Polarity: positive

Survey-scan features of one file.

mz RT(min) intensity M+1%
714.610 17.26 1.3e2 -
417.311 17.26 1.2e2 -
616.475 17.26 1.2e2 -
639.518 17.26 1.1e2 -
102.090 17.26 9.8e1 -
683.576 17.26 9.5e1 -
747.559 17.26 7.9e1 -
661.632 17.26 7.6e1 -
369.309 17.26 6.2e1 -
426.383 17.26 5.9e1 -
732.718 17.26 4.6e1 -
718.716 17.26 4.1e1 -
500.404 17.27 7.0e1 -
570.585 17.27 5.8e1 -
1043.878 17.27 4.8e1 -
537.494 17.28 1.4e2 -
648.622 17.28 1.4e2 -
518.448 17.28 1.2e2 -
685.578 17.28 1.2e2 -
511.390 17.28 8.1e1 -
420.327 17.28 8.0e1 -
610.185 17.28 7.4e1 -
358.267 17.28 4.4e1 -
612.176 17.28 4.2e1 -
494.446 17.28 1.4e2 -
613.509 17.28 1.4e2 -
657.559 17.28 1.3e2 -
511.482 17.28 8.1e1 -
436.376 17.28 7.3e1 -
377.305 17.28 6.0e1 -
430.319 17.28 5.4e1 -
808.682 17.28 3.8e1 -
499.402 17.29 1.3e2 -
558.474 17.29 1.3e2 -
488.397 17.29 1.0e2 -
381.316 17.29 9.5e1 -
977.815 17.29 3.9e1 -
512.405 17.30 1.3e2 -
502.403 17.30 1.2e2 -
671.561 17.30 1.2e2 -
698.589 17.30 1.2e2 -
597.491 17.30 1.2e2 -
469.426 17.30 8.9e1 -
768.665 17.30 4.8e1 -
907.739 17.30 4.5e1 -
518.441 17.31 1.5e2 -
450.387 17.31 1.1e2 -
395.335 17.31 1.1e2 -
420.333 17.31 8.7e1 -
741.622 17.31 6.8e1 -
402.287 17.31 6.3e1 -
444.342 17.31 4.9e1 -
556.573 17.31 3.9e1 -
480.427 17.32 1.5e2 -
532.458 17.32 1.4e2 -
583.477 17.32 1.4e2 -
439.386 17.32 1.4e2 -
703.553 17.32 1.1e2 -
668.574 17.32 1.0e2 -
421.343 17.32 9.8e1 -
621.597 17.32 9.7e1 -
469.354 17.32 9.3e1 -
526.522 17.32 9.1e1 -
392.306 17.32 5.6e1 -
195.122 17.32 4.3e1 -
540.538 17.33 1.1e2 -
598.503 17.33 1.1e2 -
683.561 17.33 1.0e2 -
567.457 17.33 9.7e1 -
724.623 17.33 7.7e1 -
394.330 17.33 7.5e1 -
673.534 17.33 7.4e1 -
368.297 17.33 4.5e1 -
541.436 17.33 1.3e2 -
672.640 17.33 8.2e1 -
745.584 17.33 5.9e1 -
458.349 17.33 4.5e1 -
643.547 17.34 1.1e2 -
610.530 17.34 1.1e2 -
595.591 17.34 9.2e1 -
678.673 17.34 8.7e1 -
665.667 17.34 5.7e1 -
659.524 17.35 1.4e2 -
486.387 17.35 8.3e1 -
740.634 17.35 8.2e1 -
716.695 17.35 4.2e1 -
363.295 17.35 3.7e1 -
695.512 17.36 1.5e2 -
709.524 17.36 1.5e2 -
666.576 17.36 7.1e1 -
432.330 17.36 4.4e1 -
657.547 17.37 1.3e2 -
546.485 17.37 1.2e2 -
684.572 17.37 1.2e2 -
581.474 17.37 1.1e2 -
766.561 17.37 8.5e1 -
431.322 17.37 8.1e1 -
732.523 17.37 6.9e1 -
706.707 17.37 6.2e1 -
717.555 17.37 6.0e1 -
583.493 17.38 1.5e2 -
747.543 17.38 1.0e2 -
431.328 17.38 8.7e1 -
677.548 17.38 8.3e1 -
705.538 17.38 6.4e1 -
215.124 17.38 4.3e1 -
789.593 17.38 3.9e1 -
642.552 17.39 1.5e2 -
439.391 17.39 1.3e2 -
731.500 17.39 8.9e1 -
533.363 17.39 8.6e1 -
470.448 17.39 6.1e1 -
949.741 17.39 6.1e1 -
495.445 17.39 1.4e2 -
636.622 17.39 1.4e2 -
481.429 17.39 1.3e2 -
397.336 17.39 9.3e1 -
660.507 17.39 8.9e1 -
336.292 17.39 4.3e1 -
506.443 17.40 1.5e2 -
673.572 17.40 1.1e2 -
612.169 17.40 7.6e1 -
707.491 17.40 5.7e1 -
965.794 17.40 4.1e1 -
645.549 17.41 1.4e2 -
597.499 17.41 1.4e2 -
546.470 17.41 1.3e2 -
335.275 17.41 1.2e2 -
660.629 17.41 1.2e2 -
948.728 17.41 8.1e1 -
953.673 17.41 6.5e1 -
418.320 17.41 5.0e1 -
146.982 17.41 5.0e1 -
427.303 17.41 4.2e1 -
407.331 17.42 1.4e2 -
541.448 17.42 1.4e2 -
554.549 17.42 1.2e2 -
502.412 17.42 9.7e1 -
411.353 17.42 8.9e1 -
394.332 17.42 8.5e1 -
217.105 17.42 8.1e1 -
791.598 17.42 4.4e1 -
918.710 17.42 4.2e1 -
528.543 17.42 4.0e1 -
598.512 17.43 1.4e2 -
655.542 17.43 1.2e2 -
657.552 17.43 1.2e2 -
511.483 17.43 1.1e2 -
616.466 17.43 1.0e2 -
408.353 17.43 8.5e1 -
500.394 17.43 8.1e1 -
663.642 17.43 7.6e1 -
905.694 17.43 7.4e1 -
680.688 17.43 7.3e1 -
498.494 17.43 6.4e1 -
788.604 17.43 5.5e1 -
395.331 17.44 1.1e2 -
865.625 17.44 8.7e1 -
690.670 17.44 8.6e1 -
380.316 17.44 7.2e1 -
583.584 17.44 6.9e1 -
756.604 17.44 6.0e1 -
146.978 17.44 5.4e1 -
367.315 17.44 5.3e1 -
426.386 17.44 4.1e1 -
951.768 17.44 3.9e1 -
860.665 17.44 1.5e2 57
512.411 17.44 1.4e2 -
687.577 17.44 9.4e1 -
696.594 17.44 8.9e1 -
713.587 17.44 7.3e1 -
760.577 17.44 6.2e1 -
434.350 17.44 4.2e1 -
599.504 17.45 1.5e2 -
558.474 17.45 1.1e2 -
425.373 17.45 1.1e2 -
727.598 17.45 9.3e1 -
679.681 17.45 6.0e1 -
478.417 17.46 1.2e2 -
540.441 17.46 1.0e2 -
821.593 17.46 1.0e2 -
610.517 17.46 9.9e1 -
754.650 17.46 7.0e1 -
874.675 17.46 4.1e1 -
495.438 17.47 1.4e2 -
584.478 17.47 1.2e2 -
516.422 17.47 1.1e2 -
688.662 17.47 9.0e1 -
666.561 17.47 7.4e1 -
694.704 17.47 6.1e1 -
481.336 17.47 4.6e1 -
560.492 17.48 1.4e2 -
647.565 17.48 1.4e2 -
650.639 17.48 1.3e2 -
777.576 17.48 1.3e2 66
565.533 17.48 1.2e2 -
480.431 17.48 1.2e2 -
730.582 17.48 1.0e2 -
471.365 17.48 1.0e2 -
408.344 17.48 9.5e1 -
470.449 17.48 5.3e1 -
291.249 17.48 5.0e1 -
795.545 17.48 4.6e1 -
762.206 17.48 4.1e1 -
626.550 17.49 1.3e2 -
546.478 17.49 1.2e2 -
711.590 17.49 8.0e1 -
474.384 17.49 7.6e1 -
595.586 17.49 7.5e1 -
371.271 17.49 5.9e1 -
354.283 17.49 5.3e1 -
596.604 17.50 1.3e2 -
512.505 17.50 8.8e1 -
742.609 17.50 8.7e1 -
661.621 17.50 8.3e1 -
744.597 17.50 7.4e1 -
420.338 17.50 7.4e1 -
774.241 17.50 6.1e1 -
510.473 17.50 1.4e2 -
643.537 17.50 1.1e2 -
335.279 17.50 1.1e2 -
668.590 17.50 1.0e2 -
497.385 17.50 9.4e1 -
786.635 17.50 8.3e1 -
734.552 17.50 5.9e1 -
773.241 17.50 5.3e1 -
434.360 17.50 5.2e1 -
368.301 17.50 5.0e1 -
533.467 17.51 1.4e2 -
648.629 17.51 1.4e2 -
625.534 17.51 1.4e2 -
733.557 17.51 1.3e2 -
530.443 17.51 1.3e2 -
504.434 17.51 1.2e2 -
525.405 17.51 8.6e1 -
380.322 17.51 7.9e1 -
411.357 17.51 7.7e1 -
754.631 17.51 7.7e1 -
749.541 17.51 7.5e1 -
716.550 17.51 7.4e1 -
792.567 17.51 7.0e1 -
787.618 17.51 4.7e1 -
369.309 17.51 3.8e1 -
654.562 17.52 1.5e2 -
544.458 17.52 1.2e2 -
671.553 17.52 9.0e1 -
385.327 17.52 6.0e1 -
518.444 17.53 1.3e2 -
689.514 17.53 1.2e2 -
676.652 17.53 1.1e2 -
667.555 17.53 9.8e1 -
772.234 17.53 7.1e1 -
690.537 17.53 6.6e1 -
426.380 17.53 5.3e1 -
758.593 17.53 5.1e1 -
495.445 17.54 1.5e2 -
627.523 17.54 1.5e2 -
459.352 17.54 1.3e2 -
539.425 17.54 9.4e1 -
696.598 17.54 8.9e1 -
391.285 17.54 8.2e1 -
460.358 17.54 7.6e1 -
427.390 17.54 6.8e1 -
514.521 17.54 3.6e1 -
612.525 17.55 1.3e2 -
558.467 17.55 1.3e2 -
664.664 17.55 1.2e2 -
575.518 17.55 1.1e2 -
584.491 17.55 1.5e2 -
662.641 17.55 1.3e2 -
514.410 17.55 7.8e1 -
744.567 17.55 6.2e1 -
610.522 17.56 1.5e2 -
728.598 17.56 1.4e2 -
589.510 17.56 1.4e2 -
712.612 17.56 1.2e2 -
726.623 17.56 1.2e2 -
394.329 17.56 6.7e1 -
422.357 17.56 6.5e1 -
715.589 17.56 6.1e1 -
622.620 17.57 1.5e2 -
636.627 17.57 1.2e2 -
471.360 17.57 1.1e2 -
790.601 17.57 6.5e1 -
744.579 17.57 5.6e1 -
720.718 17.57 5.0e1 -
398.354 17.57 4.2e1 -
560.492 17.58 1.5e2 -
490.420 17.58 9.2e1 -
679.682 17.58 4.4e1 -
685.577 17.59 1.3e2 -
555.457 17.59 1.2e2 -
490.405 17.59 1.1e2 -
580.477 17.59 9.8e1 -
500.399 17.59 6.2e1 -
523.851 17.59 5.3e1 -
782.658 17.59 4.8e1 -
817.632 17.59 4.7e1 -
514.424 17.60 1.2e2 -
621.590 17.60 1.0e2 -
668.580 17.60 8.8e1 -
460.361 17.60 7.0e1 -
680.701 17.60 5.0e1 -
331.206 17.60 4.0e1 -
530.433 17.61 1.2e2 -
668.568 17.61 1.2e2 -
701.579 17.61 1.1e2 -
313.232 17.61 8.6e1 -
145.986 17.61 6.0e1 -
215.123 17.61 5.0e1 -
511.488 17.61 8.6e1 -
229.138 17.61 5.7e1 -
482.825 17.61 4.6e1 -
716.696 17.61 4.2e1 -
431.328 17.62 1.2e2 42
533.364 17.62 1.1e2 -
663.474 17.62 9.4e1 -
313.230 17.62 8.0e1 -
581.472 17.63 1.1e2 -
217.102 17.63 9.9e1 -
682.597 17.63 9.3e1 -
637.504 17.63 9.0e1 -
399.304 17.63 7.4e1 -
745.588 17.64 7.1e1 -
444.336 17.64 6.5e1 -
756.661 17.64 5.8e1 -
661.639 17.64 5.4e1 -
613.523 17.65 1.4e2 -
670.574 17.65 1.3e2 -
671.554 17.65 1.2e2 -
393.313 17.65 1.1e2 -
425.367 17.65 1.1e2 -
462.380 17.65 1.1e2 -
488.390 17.65 9.8e1 -
672.535 17.65 8.3e1 -
677.649 17.65 8.0e1 -
759.600 17.65 5.4e1 -
555.557 17.65 4.3e1 -
436.378 17.66 7.3e1 -
719.548 17.66 6.6e1 -
774.232 17.66 5.8e1 -
716.705 17.66 4.5e1 -
544.458 17.66 1.2e2 -
709.592 17.66 7.2e1 -
706.521 17.66 5.9e1 -
708.499 17.66 5.9e1 -
438.380 17.67 1.3e2 -
556.447 17.67 1.3e2 -
654.555 17.67 1.2e2 -
502.415 17.67 1.1e2 -
791.250 17.67 1.0e2 -
792.251 17.67 9.7e1 -
383.332 17.67 7.1e1 -
749.548 17.67 5.7e1 -
639.538 17.68 1.2e2 -
669.565 17.68 1.1e2 -
651.551 17.68 1.1e2 -
369.312 17.68 4.3e1 -
452.396 17.69 1.4e2 -
583.479 17.69 1.4e2 -
639.527 17.69 1.4e2 -
417.310 17.69 1.4e2 -
518.445 17.69 1.4e2 -
611.521 17.69 1.3e2 -
366.315 17.69 1.3e2 -
688.657 17.69 9.0e1 -
718.567 17.69 7.1e1 -
666.682 17.69 6.6e1 -
437.373 17.70 1.5e2 -
464.403 17.70 1.3e2 -
424.360 17.70 1.3e2 -
504.425 17.70 1.3e2 -
643.540 17.70 1.3e2 -
613.509 17.70 1.2e2 -
726.628 17.70 1.1e2 -
425.375 17.70 9.8e1 -
676.655 17.70 9.8e1 -
711.595 17.70 9.4e1 -
1045.870 17.70 4.2e1 -
662.637 17.71 1.5e2 -
506.446 17.71 1.5e2 -
429.313 17.71 1.3e2 -
540.434 17.71 1.3e2 -
659.533 17.71 1.3e2 -
673.568 17.71 1.3e2 -
397.341 17.71 1.3e2 -
702.540 17.71 1.2e2 -
644.595 17.71 9.8e1 -
500.404 17.71 7.6e1 -
322.291 17.71 7.3e1 -
744.591 17.71 6.6e1 -
777.584 17.71 5.5e1 -
215.126 17.71 5.3e1 -
611.632 17.71 5.1e1 -
957.810 17.71 5.0e1 -
786.625 17.71 4.5e1 -
494.444 17.72 1.4e2 -
555.456 17.72 1.3e2 -
391.290 17.72 1.0e2 -
502.408 17.72 9.8e1 -
